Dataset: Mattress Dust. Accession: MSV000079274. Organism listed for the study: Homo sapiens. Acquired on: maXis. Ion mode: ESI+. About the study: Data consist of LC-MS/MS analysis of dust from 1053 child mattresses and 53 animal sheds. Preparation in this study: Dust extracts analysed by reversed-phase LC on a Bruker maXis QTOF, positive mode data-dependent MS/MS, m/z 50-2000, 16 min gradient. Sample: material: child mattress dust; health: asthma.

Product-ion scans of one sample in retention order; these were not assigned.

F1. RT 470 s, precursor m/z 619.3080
M/Z | Abund
:-: | :-:
619.308 | 1000
596.612 | 71
499.362 | 62
577.130 | 41
206.055 | 33
317.050 | 30
539.341 | 29

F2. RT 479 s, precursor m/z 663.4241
M/Z | Abund
:-: | :-:
663.425 | 1000
661.390 | 36

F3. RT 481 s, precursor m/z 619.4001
M/Z | Abund
:-: | :-:
619.398 | 1000
617.421 | 48

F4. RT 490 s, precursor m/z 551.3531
M/Z | Abund
:-: | :-:
551.351 | 1000
465.238 | 69

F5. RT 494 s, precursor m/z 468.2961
M/Z | Abund
:-: | :-:
468.296 | 1000
385.172 | 71
465.795 | 69
465.307 | 50

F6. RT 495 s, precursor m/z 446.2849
M/Z | Abund
:-: | :-:
446.284 | 1000
443.334 | 108
443.276 | 106
443.773 | 88
133.084 | 83

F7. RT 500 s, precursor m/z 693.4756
M/Z | Abund
:-: | :-:
693.476 | 1000

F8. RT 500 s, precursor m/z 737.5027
M/Z | Abund
:-: | :-:
737.502 | 1000

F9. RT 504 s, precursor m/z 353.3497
M/Z | Abund
:-: | :-:
353.350 | 1000
333.219 | 53

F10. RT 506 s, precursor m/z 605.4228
M/Z | Abund
:-: | :-:
605.422 | 1000

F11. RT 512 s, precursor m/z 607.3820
M/Z | Abund
:-: | :-:
607.381 | 1000
605.422 | 453
133.087 | 140
385.181 | 65

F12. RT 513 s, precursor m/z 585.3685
M/Z | Abund
:-: | :-:
585.367 | 1000
582.852 | 67
133.085 | 46
144.075 | 39
333.185 | 39
188.101 | 33

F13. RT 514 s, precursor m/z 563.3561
M/Z | Abund
:-: | :-:
563.356 | 1000
561.394 | 148
560.850 | 44
560.346 | 39
427.207 | 36
377.215 | 35
133.087 | 35
177.110 | 33
144.073 | 31
419.218 | 23
333.185 | 20
166.088 | 18
331.169 | 18
399.267 | 17

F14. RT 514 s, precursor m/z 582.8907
M/Z | Abund
:-: | :-:
177.110 | 1000
144.073 | 768
133.087 | 737
427.207 | 710
377.207 | 575

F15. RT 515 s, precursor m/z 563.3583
M/Z | Abund
:-: | :-:
563.356 | 1000
561.394 | 152
144.077 | 40
333.190 | 39
177.110 | 38
560.843 | 30

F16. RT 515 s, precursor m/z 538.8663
M/Z | Abund
:-: | :-:
133.085 | 1000
166.088 | 885
188.099 | 825
144.075 | 813
177.111 | 813
333.187 | 710
377.213 | 647
399.266 | 493
289.158 | 420
265.161 | 381
210.112 | 372
334.181 | 372
233.071 | 341
183.210 | 317

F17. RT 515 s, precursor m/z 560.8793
M/Z | Abund
:-: | :-:
133.082 | 1000
427.207 | 836
166.092 | 789
333.185 | 754

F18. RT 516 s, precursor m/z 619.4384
M/Z | Abund
:-: | :-:
619.437 | 1000

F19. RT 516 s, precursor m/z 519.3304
M/Z | Abund
:-: | :-:
519.329 | 1000
517.369 | 79
177.111 | 30
516.821 | 29
516.321 | 25
375.198 | 20
144.074 | 19
289.161 | 18
133.086 | 18
479.242 | 16
385.169 | 16
481.253 | 15
517.256 | 14
377.213 | 14
333.185 | 13
419.219 | 12
331.178 | 12

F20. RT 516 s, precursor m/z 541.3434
M/Z | Abund
:-: | :-:
541.342 | 1000
144.076 | 51
333.185 | 41
538.830 | 34
340.319 | 29
177.111 | 29
479.244 | 27
166.088 | 25
277.096 | 23
419.214 | 23

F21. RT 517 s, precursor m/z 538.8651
M/Z | Abund
:-: | :-:
133.084 | 1000
177.111 | 804
340.316 | 683
289.156 | 579
144.077 | 550
333.183 | 458
221.137 | 438

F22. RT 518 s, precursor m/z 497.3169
M/Z | Abund
:-: | :-:
497.316 | 1000
133.085 | 66
177.111 | 58
494.310 | 50
144.076 | 35
494.804 | 32
377.213 | 29
333.182 | 29
166.091 | 27
495.315 | 22
473.302 | 21
375.195 | 21
188.098 | 19
334.189 | 14
178.112 | 13

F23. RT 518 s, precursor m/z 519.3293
M/Z | Abund
:-: | :-:
519.329 | 1000
517.368 | 56
516.326 | 56
144.073 | 45
289.163 | 33
516.830 | 30
333.189 | 29
166.087 | 29
375.194 | 26
377.211 | 23
177.113 | 23
133.087 | 20

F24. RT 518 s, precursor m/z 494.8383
M/Z | Abund
:-: | :-:
144.076 | 1000
177.110 | 956
289.161 | 731
333.186 | 713
133.085 | 627
188.100 | 565
221.137 | 415
377.210 | 415
233.066 | 411
334.190 | 363
166.089 | 351
481.264 | 339
375.199 | 329
435.213 | 252
472.280 | 238
391.181 | 234
102.064 | 230

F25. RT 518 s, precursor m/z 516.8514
M/Z | Abund
:-: | :-:
133.085 | 1000
177.109 | 396
233.068 | 374
377.212 | 357
289.160 | 313
188.102 | 308
134.085 | 297
221.135 | 291
333.186 | 291

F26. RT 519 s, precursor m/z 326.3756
M/Z | Abund
:-: | :-:
326.374 | 1000
186.220 | 249
187.223 | 89
184.204 | 38

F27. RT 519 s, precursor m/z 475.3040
M/Z | Abund
:-: | :-:
475.303 | 1000
473.340 | 113
472.295 | 80
472.794 | 64
177.108 | 49
377.211 | 45
333.187 | 35
133.084 | 30
166.087 | 30
289.161 | 27
473.294 | 27
331.172 | 26
144.074 | 25
188.107 | 25
450.780 | 24
419.216 | 21
347.168 | 18
189.043 | 16
378.217 | 16

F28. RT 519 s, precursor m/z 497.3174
M/Z | Abund
:-: | :-:
497.316 | 1000
177.111 | 50
494.815 | 44
289.160 | 43
133.086 | 41
375.194 | 35
377.214 | 30
144.079 | 30
188.099 | 29
166.089 | 25
494.313 | 24

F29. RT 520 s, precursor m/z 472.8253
M/Z | Abund
:-: | :-:
177.110 | 1000
333.185 | 800
133.086 | 684
144.077 | 630
377.209 | 622
233.065 | 443
188.099 | 402
471.233 | 389
289.159 | 329
277.092 | 327
166.086 | 297
287.142 | 258
464.247 | 234
134.084 | 232
421.239 | 232
189.042 | 228
199.095 | 224

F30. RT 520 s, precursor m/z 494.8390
M/Z | Abund
:-: | :-:
377.212 | 1000
177.109 | 937
133.086 | 883
333.191 | 801
144.080 | 599
277.095 | 531

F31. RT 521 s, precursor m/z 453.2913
M/Z | Abund
:-: | :-:
453.291 | 1000
450.784 | 73
450.281 | 33
437.232 | 32
333.187 | 29
377.213 | 27
145.015 | 27
233.063 | 25
144.078 | 24
289.163 | 21
428.777 | 20
133.083 | 20
375.196 | 20

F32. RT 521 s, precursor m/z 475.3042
M/Z | Abund
:-: | :-:
475.304 | 1000
473.336 | 116
177.108 | 76
472.298 | 71
472.801 | 55
133.084 | 44
144.077 | 35
333.189 | 35
311.286 | 34
472.251 | 32
473.220 | 32
375.189 | 31
166.090 | 30

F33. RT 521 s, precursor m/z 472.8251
M/Z | Abund
:-: | :-:
471.234 | 1000
142.937 | 327
144.076 | 300
177.113 | 223
333.187 | 174
221.132 | 136
289.159 | 119
377.213 | 115
166.087 | 109

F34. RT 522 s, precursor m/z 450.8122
M/Z | Abund
:-: | :-:
369.295 | 1000
370.296 | 248
177.110 | 229
133.084 | 176
377.214 | 176
144.076 | 149
437.235 | 149
277.095 | 139
233.067 | 102
333.185 | 97
289.161 | 95
331.170 | 89

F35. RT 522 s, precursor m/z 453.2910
M/Z | Abund
:-: | :-:
453.289 | 1000
450.284 | 117
450.788 | 70
251.078 | 68
177.109 | 68
166.087 | 56
333.184 | 56
233.072 | 55
277.103 | 55
370.290 | 52
311.187 | 51

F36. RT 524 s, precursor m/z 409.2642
M/Z | Abund
:-: | :-:
409.261 | 1000
406.754 | 489
407.265 | 341
367.189 | 327

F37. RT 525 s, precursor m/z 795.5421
M/Z | Abund
:-: | :-:
795.542 | 1000

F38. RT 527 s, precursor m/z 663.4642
M/Z | Abund
:-: | :-:
663.464 | 1000

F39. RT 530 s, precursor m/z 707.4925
M/Z | Abund
:-: | :-:
707.491 | 1000
367.184 | 56

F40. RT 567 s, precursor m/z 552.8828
M/Z | Abund
:-: | :-:
177.112 | 1000
333.192 | 734
166.092 | 595
133.090 | 447

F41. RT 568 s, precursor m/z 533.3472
M/Z | Abund
:-: | :-:
533.346 | 1000
133.085 | 80
144.074 | 65
177.112 | 51
421.250 | 46
333.189 | 41
530.840 | 36

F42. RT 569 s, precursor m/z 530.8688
M/Z | Abund
:-: | :-:
133.087 | 1000
188.100 | 783
177.112 | 602
144.075 | 525
166.090 | 431
333.186 | 406
221.140 | 388

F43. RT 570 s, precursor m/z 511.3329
M/Z | Abund
:-: | :-:
511.333 | 1000
397.266 | 114
508.819 | 90
177.110 | 64
144.077 | 62
221.138 | 46
133.083 | 46

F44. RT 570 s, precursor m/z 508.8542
M/Z | Abund
:-: | :-:
177.111 | 1000
133.088 | 936
166.091 | 811
333.188 | 719
481.259 | 667
144.074 | 639
377.214 | 586

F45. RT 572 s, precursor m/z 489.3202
M/Z | Abund
:-: | :-:
489.319 | 1000
133.087 | 127
333.184 | 70
177.116 | 62
487.360 | 54

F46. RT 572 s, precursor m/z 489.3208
M/Z | Abund
:-: | :-:
489.321 | 1000
177.111 | 106
133.084 | 90
333.187 | 64
166.089 | 58
221.138 | 35
482.266 | 35

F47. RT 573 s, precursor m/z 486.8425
M/Z | Abund
:-: | :-:
133.085 | 1000
144.078 | 801
166.087 | 739
377.215 | 668
177.113 | 526
485.341 | 526

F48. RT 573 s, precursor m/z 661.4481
M/Z | Abund
:-: | :-:
661.448 | 1000

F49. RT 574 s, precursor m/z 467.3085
M/Z | Abund
:-: | :-:
467.308 | 1000
144.078 | 93
464.301 | 74

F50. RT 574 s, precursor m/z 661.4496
M/Z | Abund
:-: | :-:
661.450 | 1000

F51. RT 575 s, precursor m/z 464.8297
M/Z | Abund
:-: | :-:
437.252 | 1000
442.289 | 880
144.074 | 836
133.086 | 813
177.112 | 813
289.159 | 791

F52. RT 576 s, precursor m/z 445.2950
M/Z | Abund
:-: | :-:
445.295 | 1000

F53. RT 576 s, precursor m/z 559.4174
M/Z | Abund
:-: | :-:
559.417 | 1000

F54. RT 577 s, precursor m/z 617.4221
M/Z | Abund
:-: | :-:
617.421 | 1000

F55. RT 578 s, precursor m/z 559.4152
M/Z | Abund
:-: | :-:
559.415 | 1000

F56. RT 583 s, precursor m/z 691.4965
M/Z | Abund
:-: | :-:
691.500 | 1000
177.111 | 42

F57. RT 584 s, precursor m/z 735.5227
M/Z | Abund
:-: | :-:
735.522 | 1000

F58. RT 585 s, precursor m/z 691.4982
M/Z | Abund
:-: | :-:
691.498 | 1000

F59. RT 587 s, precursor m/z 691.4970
M/Z | Abund
:-: | :-:
691.497 | 1000

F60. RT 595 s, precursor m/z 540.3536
M/Z | Abund
:-: | :-:
540.353 | 1000
144.076 | 64
177.110 | 55
283.262 | 53

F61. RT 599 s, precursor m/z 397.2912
M/Z | Abund
:-: | :-:
397.292 | 1000
142.938 | 80
395.216 | 35

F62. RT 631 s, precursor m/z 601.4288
M/Z | Abund
:-: | :-:
601.429 | 1000
599.447 | 23

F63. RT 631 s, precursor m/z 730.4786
M/Z | Abund
:-: | :-:
730.479 | 1000
188.104 | 53
144.077 | 45
166.086 | 42
